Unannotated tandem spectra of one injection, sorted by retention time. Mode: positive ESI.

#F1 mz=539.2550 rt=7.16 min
strong (>30%): 125.101 204.143 219.112 241.123 265.104 266.214 277.032 289.144 293.110 301.086 352.239 381.153 403.105 437.352 452.246 458.300 458.379 478.294 516.331 521.218 521.262 521.299

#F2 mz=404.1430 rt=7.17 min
strong (>30%): 138.055 149.025 207.063 230.117 294.146 363.184
medium (5-30%): 98.022 124.118 155.136 209.125 227.072 247.154 249.122 288.155 305.092 305.144 344.162 345.213 363.163 363.205 387.230 392.297

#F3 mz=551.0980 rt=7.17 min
strong (>30%): 229.048 363.105 403.100
medium (5-30%): 149.021 171.126 179.038 189.056 207.066 268.097 279.160 321.156 362.147 363.126 364.115 376.986 396.657 403.072 403.119 404.091 413.109 485.783 540.263

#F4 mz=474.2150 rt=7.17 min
strong (>30%): 247.057
medium (5-30%): 149.018 151.070 159.046 161.087 171.113 197.085 201.093 229.146 233.120 247.108 267.107 289.181 303.043 303.252 305.147 324.175 387.249 396.212 429.229 433.186 443.184

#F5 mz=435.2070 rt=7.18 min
strong (>30%): 117.078 143.083 149.067 190.103 193.089 204.087 435.202
medium (5-30%): 123.082 131.089 133.105 139.087 153.054 163.044 241.158 265.106 303.242 326.087 339.086 372.161 378.156 392.174 395.188

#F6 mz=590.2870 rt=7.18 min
strong (>30%): 100.114 133.089 149.032 207.063 258.118 273.144 315.205 317.108 347.095 374.083 454.056 467.835 474.125 498.877 508.221 508.259 526.323 528.747 529.336 530.252 573.269 573.325

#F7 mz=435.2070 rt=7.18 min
strong (>30%): 114.090 123.078 147.117 199.124 203.125 213.205 222.116 225.107 235.085 247.128 257.197 265.111 277.117 278.072 308.176 324.074 324.208 326.108 333.206 348.230 353.110 419.162

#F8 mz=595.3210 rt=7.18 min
strong (>30%): 595.323
medium (5-30%): 100.113 157.051 189.052 207.067 221.157 230.062 297.160 354.194 363.186 368.133 393.118 408.168 411.505 451.182 464.192 480.395 493.955 521.403 547.269 554.237 554.766

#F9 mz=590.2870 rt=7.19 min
strong (>30%): 149.028 369.199 486.342 504.194 573.369 590.283
medium (5-30%): 112.107 133.081 139.078 185.144 207.066 297.156 342.400 361.194 367.130 403.153 435.248 457.259 475.229 485.214 492.083 573.357

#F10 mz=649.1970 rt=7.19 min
strong (>30%): 177.121 207.067 269.105 402.222 403.099 404.106 435.132 492.340 502.274 573.804 633.497
medium (5-30%): 125.102 229.061 321.185 337.132 375.221 489.134 556.258 563.255 563.294 567.441 591.145

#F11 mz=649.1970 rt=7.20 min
strong (>30%): 149.066 207.076 208.076 213.179 265.108 269.104 353.150 372.286 403.094 428.216 435.131 455.255 475.096 487.277 525.286 537.762 583.779 605.848 621.463 630.192 631.145 641.169

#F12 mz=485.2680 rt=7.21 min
strong (>30%): 175.118 198.919 207.057 207.077 208.134 215.147 217.107 243.108 266.162 268.076 284.163 348.651 354.253 403.144 403.231 404.234 409.180 413.163 439.201 445.777 446.093 468.254

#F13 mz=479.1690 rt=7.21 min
strong (>30%): 157.112 207.067 297.203
medium (5-30%): 114.096 163.085 189.059 213.206 217.140 229.198 238.212 238.228 265.109 269.189 270.185 279.121 290.185 297.217 335.122 409.740 419.200 440.136 444.189

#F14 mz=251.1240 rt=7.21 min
strong (>30%): 79.054 79.994 80.050 81.075 93.073 105.078 119.086 151.028 151.055 152.046 152.079 167.056 177.083 182.092 189.070 197.114 201.160 209.130 234.108 236.143 236.153 237.148

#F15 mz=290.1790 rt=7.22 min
strong (>30%): 84.050 95.053 107.087 119.087 122.056 122.071 123.087 133.100 148.071 148.080 148.118 151.157 159.112 161.104 184.079 186.129 187.145 190.123 208.143 244.123 245.164 251.141

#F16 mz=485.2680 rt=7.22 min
strong (>30%): 128.077 174.161 181.088 185.090 192.111 192.132 207.100 213.217 221.176 237.159 239.191 262.132 265.107 302.183 330.261 335.292 356.174 363.099 403.221 404.183 462.269 467.252

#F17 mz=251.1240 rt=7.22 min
strong (>30%): 91.056 93.069 107.082 208.140 222.127 234.105
medium (5-30%): 100.996 105.068 114.089 119.039 141.074 161.098 169.083 180.103 201.166 205.070 212.033 223.089 234.127 236.140 236.152 237.155

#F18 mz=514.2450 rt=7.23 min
strong (>30%): 215.090 265.110
medium (5-30%): 103.076 133.106 149.016 149.028 157.048 167.113 207.071 208.082 270.167 296.162 300.153 323.153 335.108 346.167 433.206 440.277 469.106 497.160 497.238 497.277

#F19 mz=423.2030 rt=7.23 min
strong (>30%): 112.116 147.123 149.024 155.137 185.073 195.070 195.102 205.093 211.049 219.119 223.153 224.072 240.231 275.169 277.217 306.145 314.157 318.207 329.065 330.665 342.206 361.278

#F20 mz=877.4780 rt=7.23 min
strong (>30%): 877.479
medium (5-30%): 472.198 535.933 631.802 872.767
weak (<5%): 250.136 301.196 425.149 497.974 558.337 636.217 661.193 687.624 714.259 732.210 767.424 810.189 810.792 859.367 859.466 861.497 873.098

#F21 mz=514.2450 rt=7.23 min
strong (>30%): 221.124 265.106 265.123 301.031 323.145 496.247
medium (5-30%): 131.066 149.021 150.029 182.117 207.063 243.180 247.057 263.143 276.167 296.245 321.184 323.159 355.099 376.189 391.148 507.262

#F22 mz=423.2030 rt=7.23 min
strong (>30%): 210.078 423.200
medium (5-30%): 94.031 159.123 163.124 201.128 203.182 209.008 215.099 235.135 237.090 240.231 281.165 285.226 304.063 306.135 325.924 349.204 377.169 383.134 405.226 405.256

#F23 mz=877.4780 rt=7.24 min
strong (>30%): 877.472
medium (5-30%): 764.474 861.503
weak (<5%): 161.140 207.071 307.058 413.136 503.195 519.196 538.916 669.864 682.762 712.453 775.331 780.925 797.216 802.934 837.959 855.880 859.205 859.323 861.228

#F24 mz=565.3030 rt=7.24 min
strong (>30%): 207.070 565.304
medium (5-30%): 99.044 117.075 165.090 166.098 188.103 210.062 219.083 249.107 273.115 325.166 341.251 380.793 393.120 393.192 432.009 506.896 510.864 525.219 547.241 548.311

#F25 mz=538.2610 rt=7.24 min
strong (>30%): 189.053 207.066 214.085 215.057 230.164 233.130 249.159 266.183 283.092 296.247 355.096 361.657 404.252 453.673 501.336 509.759 511.374 520.270 521.294 521.321 521.359 529.277

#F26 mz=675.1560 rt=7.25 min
strong (>30%): 237.071 251.091
medium (5-30%): 149.021 207.065 237.088 253.088 355.213 415.225 478.249 515.264 575.297 594.337 600.318 614.278 616.392 617.267 625.775 628.073 639.322 657.130 666.339 669.557

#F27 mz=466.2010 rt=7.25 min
strong (>30%): 121.095 199.083 209.079 211.095 215.113 248.109 279.112 284.235 289.063 322.188 349.114 351.229 352.170 352.192 373.671 386.154 406.934 419.231 421.194 422.274 431.226 466.204

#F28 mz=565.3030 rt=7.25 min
strong (>30%): 113.064 114.094 121.076 201.116 207.064 211.100 223.114 240.155 250.139 265.112 266.110 323.152 380.233 389.222 422.143 465.181 490.329 507.243 519.246 529.364 547.296 548.195

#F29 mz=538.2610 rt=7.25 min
strong (>30%): 205.164 265.112
medium (5-30%): 140.113 149.028 195.108 203.151 228.162 236.998 250.167 255.160 281.114 333.196 452.305 466.871 470.265 478.183 479.241 491.256 493.233 520.261 521.318 529.780

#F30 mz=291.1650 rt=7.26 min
strong (>30%): 106.073 119.095 131.089 161.137 203.141 205.160 221.153
medium (5-30%): 105.070 105.076 133.069 133.102 135.115 137.066 147.086 153.074 181.114 205.104 205.170 207.152 233.126 245.219 264.142

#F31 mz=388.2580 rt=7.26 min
strong (>30%): 162.098 261.197 279.212
medium (5-30%): 107.089 119.060 123.084 135.125 139.138 151.045 151.111 208.149 219.068 234.159 261.210 262.202 273.146 305.892 347.154 347.166 347.187 348.186 381.740

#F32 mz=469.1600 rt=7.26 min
strong (>30%): 186.130 229.072
medium (5-30%): 119.094 133.104 149.032 173.084 189.062 193.083 207.064 237.105 270.050 272.103 279.189 289.144 297.050 344.066 361.139 369.092 409.238 433.271 451.223 451.235

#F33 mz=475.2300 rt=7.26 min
strong (>30%): 475.224
medium (5-30%): 135.087 175.065 176.103 209.075 231.103 231.135 247.133 275.819 279.116 293.140 305.103 313.774 366.302 376.180 384.223 393.212 395.115 418.824 444.173 457.240 457.287

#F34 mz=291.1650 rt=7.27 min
strong (>30%): 79.054 83.084 105.072 105.078 107.091 119.083 119.094 131.085 137.095 145.101 167.086 173.139 174.151 185.068 203.147 205.157 205.209 207.991 210.114 217.124 231.134 277.178

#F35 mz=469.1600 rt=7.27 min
strong (>30%): 229.073
medium (5-30%): 101.123 149.023 181.085 189.051 207.062 207.072 237.120 243.181 247.105 286.178 297.039 297.048 301.104 325.689 357.822 359.253 370.132 413.185 429.241 446.387 451.221

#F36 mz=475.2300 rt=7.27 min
strong (>30%): 97.069 105.044 133.097 154.968 157.053 178.039 207.066 207.074 225.158 233.115 245.171 251.091 253.102 265.077 289.145 299.158 329.170 333.277 359.025 365.259 435.197 458.283

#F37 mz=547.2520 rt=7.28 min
strong (>30%): 201.114 401.208 547.248
medium (5-30%): 111.047 140.044 183.108 186.136 202.114 207.070 227.171 254.066 255.154 268.211 299.158 401.224 402.229 439.244 440.092 464.111 472.215 497.781 518.292

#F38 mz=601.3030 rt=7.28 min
strong (>30%): 149.095 201.117 207.070 260.142 308.149 338.388 352.155 362.245 363.111 395.132 415.150 429.843 436.191 489.260 500.112 533.149 555.976 572.789 578.285 579.319 583.270
medium (5-30%): 345.239

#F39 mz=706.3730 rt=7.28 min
strong (>30%): 175.145 207.071 207.133 342.951 355.053 387.285 425.172 442.240 450.240 466.381 525.792 546.331 546.668 565.373 621.330 643.147 662.944 665.230 687.337 689.192 689.336 689.360

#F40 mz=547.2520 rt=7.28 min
strong (>30%): 201.114 401.225 547.251
medium (5-30%): 111.047 149.031 200.054 201.103 207.064 215.145 230.057 237.075 265.106 282.169 308.161 365.139 373.196 446.119 469.329 485.244 488.681 491.756 529.279

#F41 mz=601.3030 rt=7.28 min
strong (>30%): 151.048 171.127 201.123 207.063 213.202 225.195 233.180 332.657 382.169 427.216 435.243 450.237 452.095 503.259 508.948 516.303 543.242 558.393 572.314 572.801 583.217 584.285

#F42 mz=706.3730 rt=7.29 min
strong (>30%): 140.084 207.070 241.124 324.166 359.148 381.096 403.098 414.168 429.056 483.298 493.578 498.114 571.439 582.953 599.279 600.310 618.346 643.873 675.236 687.126 689.481 697.389

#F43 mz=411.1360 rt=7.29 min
strong (>30%): 149.027 208.221 227.065 240.206 277.118 297.045 351.139 370.166 371.186 394.237
medium (5-30%): 100.114 109.107 115.080 125.103 209.143 247.147 279.120 288.048 330.172 340.289 367.180 370.194

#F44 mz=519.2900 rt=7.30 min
strong (>30%): 447.298 461.143 519.283
medium (5-30%): 114.100 147.125 163.046 207.065 207.079 248.111 251.100 262.058 263.161 265.106 265.123 277.110 279.129 295.124 347.163 421.161 447.278 479.265 502.213

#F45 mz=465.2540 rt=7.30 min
strong (>30%): 143.109 173.062 229.051 246.191 265.104 265.113 292.164 299.147 321.207 335.164 357.295 385.984 405.231 424.273
medium (5-30%): 121.102 219.104 299.168 320.203 336.185 375.164 383.188 447.281

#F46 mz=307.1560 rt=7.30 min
strong (>30%): 107.091 121.100 149.104 173.105 217.110
medium (5-30%): 83.054 105.075 109.066 120.000 153.135 161.103 177.082 178.086 190.085 206.127 207.060 214.080 217.171 219.110 234.087 247.183 266.091

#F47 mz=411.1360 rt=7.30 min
strong (>30%): 166.134 213.199 248.221 256.733 279.214 288.036 308.166 326.280 347.306 351.141 352.163 355.087 371.189
medium (5-30%): 102.094 175.151 220.133 240.249 282.183 301.191 323.123 323.143 403.672

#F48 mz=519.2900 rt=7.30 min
strong (>30%): 135.086 223.099 251.083 279.132 295.103 295.130 447.287 447.302
medium (5-30%): 89.063 89.070 133.099 139.113 202.130 207.070 236.178 263.125 265.101 287.135 295.152 305.203 432.294 461.136

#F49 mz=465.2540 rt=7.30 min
strong (>30%): 135.089 150.035 155.055 157.101 177.060 180.139 213.165 239.109 262.152 275.163 284.267 285.329 307.219 319.205 322.171 330.181 337.135 338.182 420.168 424.210 448.259 448.283

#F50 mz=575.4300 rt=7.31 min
strong (>30%): 149.093 152.082 172.139 207.061 214.157 319.195 347.187 372.320 389.835 392.156 417.218 495.364 503.345 516.266 529.312 559.256
medium (5-30%): 135.124 327.169 395.344 414.294 453.230 477.218

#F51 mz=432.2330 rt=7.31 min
strong (>30%): 83.056 149.019 218.138 220.102 258.150 262.150 306.102 352.246 371.158 389.224 391.178 391.222
medium (5-30%): 111.049 149.031 150.038 169.116 177.095 285.119 341.186 350.116 350.190 373.211

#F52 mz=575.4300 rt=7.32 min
strong (>30%): 190.125 575.436
medium (5-30%): 119.085 186.089 189.131 229.046 234.189 265.069 298.176 366.172 370.134 373.096 382.156 401.160 403.120 406.198 415.104 501.257 509.308 544.858 547.168 559.299

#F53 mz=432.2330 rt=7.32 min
strong (>30%): 135.082 157.052 242.019 245.107 315.137 391.177 415.246
medium (5-30%): 178.095 179.070 180.075 195.142 208.079 208.143 219.189 276.185 281.135 293.120 302.139 333.072 341.234 372.261 373.210

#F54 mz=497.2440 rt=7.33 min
strong (>30%): 114.089 114.102 126.014 149.028 166.127 207.067 215.157 248.200 266.210 266.230 296.243 296.746 305.258 378.311 381.244 397.309 397.327 414.322 414.339 435.283 453.746 479.264

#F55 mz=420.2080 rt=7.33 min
strong (>30%): 83.095 144.103 277.082 277.145 379.210 402.245 420.210
medium (5-30%): 121.071 125.066 143.109 145.116 149.021 157.073 169.093 193.105 207.068 279.121 288.101 293.083 304.160 338.192 403.211

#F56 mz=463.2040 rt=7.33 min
strong (>30%): 149.022 203.092 205.121 207.067 208.066 212.068 223.092 225.135 235.141 251.101 266.247 283.855 287.125 343.231 349.145 350.077 388.235 423.101 423.214 432.159 445.219 445.237

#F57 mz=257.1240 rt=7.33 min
strong (>30%): 103.058 105.069 129.073 132.098 155.080 185.106 200.139 221.143 231.095 239.100
medium (5-30%): 147.057 151.095 157.107 183.129 185.120 193.099 196.099 199.115 209.085 214.160 224.148 229.133

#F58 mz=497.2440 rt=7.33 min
strong (>30%): 114.092 127.046 196.169 207.072 265.116 265.228 283.236 296.245 304.764 389.656 397.305
medium (5-30%): 135.086 166.123 203.156 262.189 306.262 352.229 395.339 396.340 404.225 468.303 479.228

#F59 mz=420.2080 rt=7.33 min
strong (>30%): 144.099 144.110 147.053 149.031 160.023 186.088 207.063 267.121 277.137 277.151 330.184 331.324
medium (5-30%): 113.067 207.125 277.076 278.150 279.127 331.213 346.180 376.219 403.214 420.205

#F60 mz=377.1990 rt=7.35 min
strong (>30%): 73.066 114.093 139.077 141.026 151.110 153.033 157.063 175.012 178.098 183.088 186.038 199.152 213.124 215.149 250.844 264.072 269.193 302.217 318.272 319.162 359.225 377.200

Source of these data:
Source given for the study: cover crops
Preparation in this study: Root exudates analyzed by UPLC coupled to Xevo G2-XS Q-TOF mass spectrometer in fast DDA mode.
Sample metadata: material: root exudate
Project: CoverCrop RootExudates LCMS/MS DDA
Tags: cover crops
